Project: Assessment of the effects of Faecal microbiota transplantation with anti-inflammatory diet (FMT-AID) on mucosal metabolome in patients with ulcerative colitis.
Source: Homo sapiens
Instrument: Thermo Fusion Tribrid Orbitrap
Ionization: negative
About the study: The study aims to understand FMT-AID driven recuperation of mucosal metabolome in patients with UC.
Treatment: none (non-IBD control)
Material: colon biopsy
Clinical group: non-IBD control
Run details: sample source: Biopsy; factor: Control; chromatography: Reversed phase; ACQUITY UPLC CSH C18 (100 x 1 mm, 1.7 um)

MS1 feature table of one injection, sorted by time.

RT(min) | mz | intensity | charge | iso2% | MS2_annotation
0.34 | 116.9284 | 1.4e6 | - | - |
0.37 | 91.0035 | 2.4e6 | - | - |
0.40 | 112.9855 | 1.7e6 | - | - |
0.48 | 91.0036 | 2.4e6 | - | - |
0.48 | 304.9095 | 7.2e5 | - | - |
0.48 | 148.9497 | 5.0e5 | - | - |
0.48 | 275.9064 | 4.0e5 | - | - |
0.48 | 175.9687 | 3.9e5 | - | - |
0.51 | 158.9786 | 1.1e7 | 1 | 15 |
0.51 | 272.9595 | 6.7e6 | 1 | 28 |
0.51 | 174.9561 | 2.5e6 | 1 | 1 |
0.51 | 288.9370 | 1.7e6 | - | - |
0.51 | 130.9836 | 1.3e6 | 1 | 13 |
0.51 | 115.9207 | 5.7e5 | - | - |
0.51 | 340.9470 | 5.4e5 | 1 | - |
0.51 | 114.9887 | 3.4e5 | - | - |
0.54 | 226.9663 | 3.4e6 | 1 | 14 |
0.54 | 294.9539 | 1.5e6 | 1 | 13 |
0.54 | 378.9159 | 1.4e6 | - | - |
0.54 | 362.9417 | 1.0e6 | - | - |
0.54 | 310.9284 | 9.6e5 | - | - |
0.54 | 242.9436 | 3.2e5 | - | - |
0.57 | 128.9595 | 3.7e6 | 1 | 17 |
0.57 | 394.8903 | 9.2e5 | - | - |
0.57 | 316.9486 | 8.4e5 | - | - |
0.57 | 242.9407 | 3.8e5 | - | - |
0.60 | 280.9090 | 3.4e6 | 1 | 14 |
0.60 | 348.8967 | 3.1e6 | 1 | 14 |
0.60 | 248.9609 | 2.7e6 | - | - |
0.60 | 364.8706 | 2.2e6 | - | - |
0.60 | 332.9227 | 2.2e6 | 1 | - |
0.60 | 432.8583 | 1.8e6 | - | - |
0.60 | 180.9732 | 1.7e6 | - | - |
0.60 | 416.8844 | 1.6e6 | - | - |
0.60 | 500.8460 | 1.5e6 | - | - |
0.60 | 196.9472 | 1.5e6 | - | - |
0.60 | 516.8199 | 1.4e6 | - | - |
0.60 | 296.8830 | 1.2e6 | - | - |
0.60 | 484.8720 | 1.2e6 | - | - |
0.60 | 448.8323 | 1.1e6 | - | - |
0.60 | 584.8075 | 8.8e5 | - | - |
0.60 | 568.8336 | 8.2e5 | - | - |
0.60 | 400.9103 | 7.6e5 | - | - |
0.60 | 600.7816 | 6.8e5 | - | - |
0.60 | 366.8688 | 4.8e5 | - | - |
0.60 | 518.8178 | 3.8e5 | - | - |
0.60 | 434.8562 | 3.6e5 | - | - |
0.60 | 266.9331 | 3.1e5 | - | - |
0.63 | 112.9855 | 1.7e7 | 1 | 1 |
0.63 | 173.1044 | 2.5e6 | - | - | C6H14N4O2 [M-H]-
0.63 | 241.0922 | 8.8e5 | - | - |
0.63 | 532.7939 | 7.3e5 | - | - |
0.63 | 257.0662 | 6.5e5 | - | - |
0.63 | 380.8447 | 6.4e5 | - | - |
0.63 | 222.0500 | 5.4e5 | 1 | - |
0.63 | 212.9212 | 5.0e5 | - | - |
0.66 | 225.0618 | 3.6e7 | 1 | 1 |
0.66 | 104.0352 | 6.5e6 | - | - |
0.66 | 154.0621 | 3.6e6 | 1 | - |
0.66 | 207.9994 | 1.8e6 | - | - |
0.66 | 223.9737 | 1.1e6 | - | - |
0.69 | 124.0073 | 4.7e7 | 1 | 5 | C2H7NO3S [M-H]-
0.69 | 145.0622 | 2.4e7 | - | - |
0.69 | 118.0509 | 1.1e7 | 1 | - | C4H9NO3 [M-H]-
0.69 | 147.0486 | 6.8e6 | 1 | - |
0.69 | 140.0117 | 6.3e6 | - | - |
0.69 | 214.0487 | 6.1e6 | 1 | - |
0.69 | 179.0561 | 5.4e6 | 1 | - |
0.69 | 284.0991 | 5.0e6 | - | - |
0.69 | 228.0643 | 4.7e6 | 1 | - |
0.69 | 131.0462 | 2.8e6 | - | - |
0.69 | 168.0431 | 2.0e6 | - | - | C4H11NO4P-
0.69 | 302.1014 | 2.0e6 | 1 | - | C9H21NO8P-
0.69 | 320.0757 | 1.6e6 | 1 | - |
0.69 | 127.0512 | 1.3e6 | - | - |
0.69 | 323.0784 | 1.1e6 | - | - |
0.69 | 397.1152 | 5.5e5 | - | - |
0.69 | 242.0801 | 3.3e5 | - | - |
0.69 | 125.0066 | 3.2e5 | - | - |
0.71 | 132.0301 | 3.6e7 | 1 | - |
0.71 | 293.0669 | 5.4e6 | - | - |
0.71 | 292.0705 | 3.7e6 | - | - |
0.71 | 102.0560 | 3.0e6 | - | - |
0.71 | 205.0524 | 2.7e6 | - | - |
0.71 | 336.0777 | 2.7e6 | - | - |
0.71 | 337.0740 | 2.5e6 | - | - |
0.71 | 380.0847 | 1.9e6 | - | - |
0.71 | 315.0815 | 1.5e6 | - | - |
0.71 | 172.0422 | 1.3e6 | - | - |
0.71 | 174.0884 | 1.3e6 | - | - |
0.71 | 146.0489 | 1.1e6 | - | - |
0.71 | 146.0431 | 1.1e6 | - | - |
0.71 | 249.0596 | 1.1e6 | - | - |
0.71 | 331.0553 | 9.2e5 | - | - |
0.71 | 289.1158 | 8.7e5 | 1 | - |
0.71 | 115.0036 | 7.5e5 | - | - |
0.71 | 131.0826 | 7.2e5 | - | - |
0.71 | 214.0336 | 6.6e5 | - | - |
0.71 | 144.0476 | 6.1e5 | - | - |
0.71 | 309.0473 | 5.9e5 | - | - |
0.71 | 248.0623 | 4.7e5 | - | - |
0.71 | 147.0426 | 3.8e5 | - | - |
0.71 | 114.0196 | 3.5e5 | - | - |
0.71 | 231.0489 | 3.3e5 | - | - |
0.74 | 218.0313 | 3.1e7 | - | - |
0.74 | 219.0277 | 2.6e7 | 1 | 15 |
0.74 | 262.0385 | 2.2e7 | - | - |
0.74 | 263.0348 | 1.5e7 | - | - |
0.74 | 217.0350 | 1.5e7 | - | - |
0.74 | 261.0422 | 1.4e7 | - | - |
0.74 | 128.0352 | 1.2e7 | 1 | - | C5H6NO3-
0.74 | 205.0141 | 8.6e6 | - | - |
0.74 | 204.0178 | 6.0e6 | 1 | 2 |
0.74 | 105.0171 | 4.8e6 | - | - |
0.74 | 216.0387 | 3.6e6 | - | - |
0.74 | 175.0206 | 2.7e6 | - | - |
0.74 | 174.0242 | 2.5e6 | - | - |
0.74 | 104.0208 | 2.2e6 | - | - |
0.74 | 151.0225 | 2.1e6 | - | - |
0.74 | 177.0191 | 2.1e6 | - | - |
0.74 | 176.0227 | 1.5e6 | - | - |
0.74 | 203.0214 | 1.4e6 | - | - |
0.74 | 249.0215 | 1.4e6 | - | - |
0.74 | 159.0085 | 1.2e6 | - | - |
0.74 | 248.0249 | 1.2e6 | - | - |
0.74 | 158.0121 | 1.0e6 | - | - |
0.74 | 150.0261 | 1.0e6 | - | - |
0.74 | 173.0277 | 8.3e5 | - | - |
0.74 | 161.0454 | 7.7e5 | - | - |
0.74 | 146.0495 | 7.2e5 | - | - |
0.74 | 146.0506 | 4.9e5 | - | - |
0.74 | 132.0325 | 4.4e5 | - | - |
0.74 | 247.0285 | 3.8e5 | - | - |
0.77 | 488.1631 | 4.8e6 | 1 | - |
0.77 | 387.1152 | 4.8e6 | 1 | - |
0.77 | 130.0622 | 3.1e6 | - | - |
0.77 | 88.0403 | 2.8e6 | - | - |
0.77 | 474.1472 | 2.4e6 | - | - |
0.77 | 341.1095 | 1.6e6 | 1 | - |
0.77 | 203.0675 | 1.2e6 | - | - |
0.77 | 466.1245 | 1.0e6 | - | - |
0.77 | 367.1365 | 8.4e5 | - | - |
0.77 | 445.0540 | 5.7e5 | - | - |
0.77 | 482.1290 | 4.6e5 | - | - |
0.79 | 132.0134 | 1.5e7 | - | - |
0.79 | 549.1684 | 4.6e6 | 1 | - |
0.79 | 195.0511 | 1.6e6 | - | - |
0.79 | 650.2165 | 8.6e5 | - | - |
0.79 | 237.0400 | 8.4e5 | - | - |
0.79 | 266.0886 | 6.4e5 | - | - |
0.79 | 229.0832 | 5.7e5 | - | - |
0.79 | 260.0892 | 4.9e5 | - | - |
0.79 | 233.0781 | 4.8e5 | - | - |
0.79 | 261.0731 | 4.1e5 | - | - |
0.79 | 220.0827 | 4.0e5 | - | - |
0.79 | 290.0999 | 4.0e5 | - | - |
0.79 | 119.0350 | 3.9e5 | - | - |
0.79 | 247.0939 | 3.3e5 | - | - |
0.79 | 275.0889 | 3.1e5 | - | - |
0.82 | 425.0816 | 4.0e6 | 1 | 8 |
0.82 | 439.0867 | 3.5e6 | 1 | 2 | C12H24O15P-
0.82 | 135.0298 | 3.1e6 | 1 | - |
0.82 | 601.1401 | 3.0e6 | 1 | 5 |
0.82 | 165.0404 | 1.6e6 | 1 | - |
0.82 | 181.0718 | 1.3e6 | - | - |
0.82 | 244.0231 | 1.3e6 | - | - | C5H11NO8P-
0.82 | 277.0334 | 1.0e6 | - | - | C6H14O10P-
0.82 | 318.0601 | 9.2e5 | - | - |
0.82 | 274.1050 | 8.9e5 | 1 | - |
0.82 | 229.9896 | 7.3e5 | - | - |
0.82 | 209.0667 | 5.0e5 | - | - |
0.82 | 280.0361 | 3.7e5 | - | - |
0.85 | 215.0330 | 2.7e6 | - | - |
0.85 | 377.0865 | 1.6e6 | - | - |
0.85 | 256.0598 | 1.4e6 | - | - |
0.85 | 171.0429 | 1.2e6 | - | - |
0.85 | 539.1397 | 1.2e6 | 1 | 27 |
0.85 | 523.0586 | 1.0e6 | 1 | - |
0.85 | 217.0300 | 8.2e5 | - | - |
0.85 | 193.0355 | 5.5e5 | - | - |
0.85 | 379.0835 | 4.9e5 | - | - |
0.85 | 140.9938 | 4.8e5 | - | - |
0.85 | 237.9890 | 4.7e5 | - | - |
0.85 | 258.0568 | 4.0e5 | - | - |
0.85 | 140.9765 | 3.8e5 | - | - |
0.85 | 699.1173 | 3.8e5 | 1 | - |
0.85 | 261.0201 | 3.7e5 | - | - |
0.85 | 258.0753 | 3.6e5 | - | - |
0.88 | 147.0298 | 2.6e6 | 1 | - | C5H7O5-
0.88 | 142.9751 | 1.1e6 | - | - |
0.88 | 105.0193 | 1.0e6 | - | - |
0.88 | 537.0640 | 3.7e5 | - | - |
0.91 | 132.9463 | 3.9e6 | - | - |
0.91 | 267.0726 | 3.4e6 | 1 | 1 |
0.91 | 129.0193 | 1.7e6 | 1 | - | C5H5O4-
0.91 | 160.8420 | 9.6e5 | - | - |
0.91 | 162.8391 | 8.9e5 | - | - |
0.91 | 260.0262 | 4.1e5 | - | - |
0.94 | 96.9696 | 2.0e7 | - | - |
0.94 | 226.9967 | 1.1e7 | 1 | 32 |
0.94 | 308.0993 | 7.0e6 | 1 | - |
0.94 | 191.0199 | 4.6e6 | 1 | - | C6H7O7-
0.94 | 365.0497 | 9.4e5 | 1 | 26 |
0.94 | 401.0581 | 8.0e5 | 1 | - | C12H17O15-
0.94 | 241.0123 | 6.1e5 | 1 | 25 |
0.94 | 344.0761 | 5.2e5 | 1 | 34 |
0.94 | 383.0476 | 4.9e5 | 1 | - |
0.94 | 99.0087 | 3.4e5 | - | - |
0.97 | 78.9589 | 3.4e6 | - | - |
0.97 | 209.0304 | 2.3e6 | 1 | - | C6H9O8-
0.97 | 173.0092 | 9.2e5 | 1 | - |
0.97 | 142.9985 | 5.6e5 | - | - |
0.97 | 116.0717 | 4.0e5 | - | - |
1.00 | 175.0249 | 6.9e6 | 1 | - | C6H7O6-
1.00 | 288.9973 | 2.6e6 | 1 | 2 | C6H10O11P-
1.00 | 270.9866 | 2.3e6 | 1 | - | C6H8O10P-
1.00 | 273.0022 | 5.3e5 | - | - |
1.00 | 253.0504 | 4.0e5 | 1 | - |
1.00 | 386.9744 | 3.4e5 | - | - |
1.03 | 132.9470 | 4.5e6 | - | - |
1.03 | 406.0765 | 4.2e6 | 1 | 2 |
1.03 | 307.0078 | 1.9e6 | 1 | 3 | C6H12O12P-
1.03 | 504.0537 | 1.2e6 | 1 | 3 |
1.03 | 314.9060 | 1.0e6 | - | - |
1.03 | 333.0599 | 9.0e5 | 1 | - | C9H18O11P-
1.03 | 325.0419 | 4.7e5 | - | - |
1.03 | 317.0327 | 3.8e5 | - | - |
1.06 | 115.0036 | 2.8e6 | - | - |
1.06 | 275.0889 | 1.8e6 | 1 | - | C10H15N2O7-
1.06 | 412.8831 | 1.3e6 | - | - |
1.06 | 373.0662 | 8.2e5 | 1 | - |
1.06 | 351.0384 | 6.3e5 | 1 | - |
1.06 | 333.0279 | 6.3e5 | 1 | - |
1.06 | 602.0309 | 4.7e5 | 1 | - |
1.06 | 388.0659 | 4.3e5 | - | - |
1.06 | 338.9894 | 4.2e5 | 1 | - |
1.09 | 96.9695 | 2.1e7 | - | - |
1.09 | 259.8086 | 8.4e5 | - | - |
1.09 | 257.8116 | 8.0e5 | - | - |
1.09 | 196.9507 | 3.6e5 | - | - |
1.12 | 194.9467 | 2.4e7 | - | - |
1.12 | 176.9360 | 1.2e7 | - | - |
1.12 | 275.0222 | 8.7e6 | 1 | 2 |
1.12 | 78.9589 | 3.5e6 | - | - |
1.12 | 230.9914 | 2.3e6 | 1 | - | C4H8O9P-
1.12 | 274.0258 | 2.1e6 | 1 | 33 |
1.12 | 488.8783 | 3.1e5 | - | - |
1.15 | 133.0141 | 4.2e7 | 1 | 1 |
1.15 | 292.9240 | 1.1e7 | 1 | 3 |
1.15 | 111.0199 | 3.0e6 | 1 | - |
1.15 | 390.9012 | 1.9e6 | - | - |
1.15 | 393.0448 | 3.9e5 | 1 | - |
1.15 | 387.0108 | 3.6e5 | 1 | - |
1.15 | 510.8602 | 3.2e5 | - | - |
1.18 | 357.0001 | 4.9e6 | 1 | 3 | C6H15O13P2-
1.18 | 134.8946 | 4.2e6 | - | - |
1.18 | 153.8686 | 2.2e6 | - | - |
1.18 | 134.9432 | 1.8e6 | - | - |
1.18 | 155.8656 | 1.5e6 | - | - |
1.18 | 136.8916 | 1.4e6 | - | - |
1.18 | 454.9772 | 1.2e6 | 1 | - |
1.18 | 398.0267 | 1.1e6 | 1 | - | C8H18NO13P2-
1.18 | 135.8947 | 4.7e5 | - | - |
1.18 | 337.0783 | 3.2e5 | 1 | - |
1.21 | 132.9466 | 5.2e6 | - | - |
1.21 | 420.0224 | 3.6e6 | 1 | 2 | C9H16N3O12P2-
1.21 | 322.0452 | 3.3e6 | 1 | 1 |
1.21 | 517.9994 | 8.4e5 | 1 | - |
1.21 | 615.9767 | 5.1e5 | 1 | - |
1.21 | 148.0437 | 4.0e5 | - | - |
1.21 | 96.9710 | 3.8e5 | - | - |
1.24 | 96.9695 | 2.2e7 | - | - |
1.24 | 89.0243 | 2.1e6 | - | - |
1.24 | 230.0357 | 1.4e6 | - | - |
1.24 | 326.9895 | 1.2e6 | 1 | - | C5H13O12P2-
1.24 | 259.0142 | 8.9e5 | - | - |
1.24 | 266.9682 | 7.8e5 | 1 | - | C3H9O10P2-
1.24 | 232.0354 | 3.8e5 | - | - |
1.27 | 187.0420 | 2.3e7 | 1 | 1 |
1.27 | 259.0228 | 7.1e6 | - | - |
1.27 | 186.0457 | 5.7e6 | - | - |
1.27 | 187.0016 | 4.8e6 | 1 | 1 |
1.27 | 78.9589 | 3.9e6 | - | - |
1.27 | 196.8950 | 1.5e6 | - | - |
1.27 | 115.0208 | 1.1e6 | - | - |
1.27 | 448.0871 | 6.9e5 | 1 | - |
1.27 | 89.0256 | 6.4e5 | - | - |
1.27 | 168.9908 | 6.1e5 | - | - |
1.27 | 171.0064 | 5.8e5 | - | - |
1.27 | 289.0336 | 5.3e5 | - | - |
1.27 | 178.9516 | 4.8e5 | - | - |
1.27 | 126.9981 | 3.8e5 | - | - |
1.27 | 600.0086 | 3.6e5 | - | - |
1.27 | 243.9684 | 3.3e5 | - | - |
1.30 | 89.0243 | 6.2e7 | 1 | 1 |
1.30 | 306.0771 | 9.6e6 | 1 | 4 |
1.30 | 404.0542 | 3.5e6 | 1 | 4 |
1.30 | 229.0121 | 1.7e6 | 1 | - | C5H10O8P-
1.30 | 125.0011 | 1.0e6 | - | - |
1.30 | 216.9286 | 8.1e5 | - | - |
1.30 | 502.0314 | 7.4e5 | 1 | - |
1.30 | 444.0337 | 3.8e5 | 1 | - |
1.30 | 161.0263 | 3.7e5 | - | - |
1.30 | 231.0278 | 3.3e5 | - | - |
1.33 | 213.8894 | 3.2e5 | - | - |
1.36 | 89.0243 | 6.7e7 | 1 | - |
1.39 | 174.8397 | 1.8e6 | - | - |
1.39 | 245.0435 | 7.3e5 | 1 | - | C6H14O8P-
1.39 | 197.8122 | 3.1e5 | - | - |
1.42 | 172.8426 | 1.9e6 | - | - |
1.42 | 176.8367 | 5.7e5 | - | - |
1.42 | 264.9985 | 4.9e5 | - | - |
1.42 | 82.9718 | 4.1e5 | - | - |
1.42 | 197.8133 | 3.7e5 | - | - |
1.44 | 197.8079 | 5.5e7 | - | - |
1.44 | 195.8116 | 4.4e7 | - | - |
1.44 | 199.8046 | 2.6e7 | - | - |
1.44 | 201.8018 | 5.8e6 | 1 | 8 |
1.44 | 167.0211 | 5.3e6 | 1 | - | Uric acid, C5H4N4O3 [M-H]-
1.44 | 193.8162 | 2.7e6 | - | - |
1.44 | 80.9746 | 1.8e6 | - | - |
1.44 | 198.8080 | 1.1e6 | 1 | 50 |
1.44 | 196.8116 | 9.0e5 | 1 | - |
1.44 | 183.0160 | 8.5e5 | 1 | - | C5H3N4O4-
1.44 | 154.9283 | 7.8e5 | - | - |
1.47 | 300.0496 | 2.0e6 | 1 | 2 | C8H15NO9P-
1.47 | 197.8025 | 4.2e5 | - | - |
1.47 | 199.0011 | 3.5e5 | - | - |
1.50 | 350.1100 | 1.9e6 | 1 | - | C13H20NO10-
1.50 | 110.9852 | 8.8e5 | - | - |
1.50 | 386.0868 | 4.6e5 | 1 | 33 | C13H21ClNO10-
1.53 | 171.0079 | 5.4e6 | 1 | 32 |
1.53 | 136.0280 | 4.3e5 | - | - |
1.56 | 135.0311 | 3.5e7 | 1 | - | C5H3N4O-
1.56 | 160.8420 | 1.6e6 | - | - |
1.56 | 162.8391 | 1.5e6 | 1 | 30 |
1.56 | 94.9250 | 5.1e5 | - | - |
1.56 | 152.9959 | 4.2e5 | - | - |
1.59 | 116.9285 | 2.6e6 | - | - |
1.59 | 174.0408 | 1.6e6 | 1 | - |
1.59 | 205.8397 | 1.3e6 | - | - |
1.59 | 92.9280 | 7.3e5 | - | - |
1.59 | 197.0225 | 4.2e5 | - | - |
1.59 | 197.8028 | 3.9e5 | - | - |
1.65 | 89.0243 | 1.1e7 | - | - |
1.68 | 288.1207 | 8.0e5 | 1 | - |
1.68 | 197.8032 | 4.5e5 | - | - |
1.68 | 197.8036 | 3.6e5 | - | - |
1.71 | 241.7582 | 4.7e5 | - | - |
1.74 | 346.0566 | 2.0e6 | 1 | 1 | C10H13N5O7P-
1.77 | 96.9696 | 1.8e6 | - | - | H2O4P-
1.77 | 199.0374 | 1.5e6 | - | - | C5H12O6P-
1.80 | 128.0353 | 1.2e7 | - | - | C5H6NO3-
1.80 | 205.8398 | 2.6e6 | 1 | 92 |
1.80 | 209.8339 | 7.0e5 | - | - |
1.83 | 116.9285 | 3.9e6 | - | - |
1.83 | 257.8195 | 9.3e5 | - | - |
1.83 | 221.8520 | 8.7e5 | 1 | 100 |
1.83 | 185.9940 | 6.8e5 | 1 | 32 | C5H6ClNNaO3-
1.83 | 215.8686 | 5.0e5 | - | - |
1.83 | 217.8657 | 3.3e5 | - | - |
1.86 | 151.0239 | 5.2e5 | - | - |
1.86 | 226.0124 | 4.4e5 | 1 | - | C5H9NO7P-
1.86 | 213.8894 | 3.8e5 | - | - |
1.86 | 225.0171 | 3.1e5 | - | - |
1.88 | 128.0352 | 1.5e7 | 1 | 1 | C5H6NO3-
1.88 | 288.8775 | 2.1e6 | - | - |
1.88 | 290.8745 | 2.0e6 | 1 | 29 |
1.88 | 255.8226 | 1.1e6 | - | - |
1.88 | 259.8166 | 3.4e5 | - | - |
1.88 | 252.9006 | 3.2e5 | - | - |
1.91 | 196.0229 | 4.3e5 | 1 | - |
1.94 | 152.0289 | 2.3e6 | 1 | - |
1.94 | 115.9207 | 7.1e5 | 1 | - |
1.94 | 87.0087 | 5.5e5 | - | - |
1.94 | 160.0615 | 4.0e5 | - | - | C6H10NO4-
1.94 | 160.9354 | 3.9e5 | - | - |
1.94 | 208.9849 | 3.6e5 | - | - |
1.97 | 89.0243 | 8.7e6 | - | - |
1.97 | 116.9285 | 3.9e6 | - | - |
1.97 | 214.0219 | 1.2e6 | 1 | - |
1.97 | 249.0033 | 1.0e6 | 1 | - |
1.97 | 280.0691 | 9.8e5 | 1 | - | C10H10N5O5-
1.97 | 152.0228 | 6.0e5 | 1 | - |
1.97 | 302.0512 | 5.7e5 | - | - | C10H9N5NaO5-
1.97 | 250.9517 | 5.2e5 | - | - |
1.97 | 325.0422 | 5.0e5 | 1 | - | C10H6N8NaO4-
1.97 | 303.0600 | 4.9e5 | 1 | - |
1.97 | 117.9286 | 4.7e5 | 1 | - |
1.97 | 219.0137 | 4.6e5 | 1 | - |
2.00 | 117.0192 | 1.3e6 | - | - |
2.00 | 151.0223 | 3.4e5 | - | - |
2.03 | 372.1056 | 2.4e6 | 1 | 2 |
2.03 | 180.0667 | 2.2e6 | 1 | - |
2.03 | 383.1233 | 6.8e5 | 1 | - | Tyrosine, C9H11NO3 [2M+Na-2H]-
2.03 | 248.0542 | 4.6e5 | 1 | - | C10H11NNaO5-
2.06 | 395.0965 | 2.8e6 | 1 | 2 |
2.09 | 341.0398 | 3.1e6 | 1 | 2 |
2.09 | 361.0897 | 1.7e6 | 1 | - |
2.09 | 360.9990 | 1.1e6 | 1 | 3 |
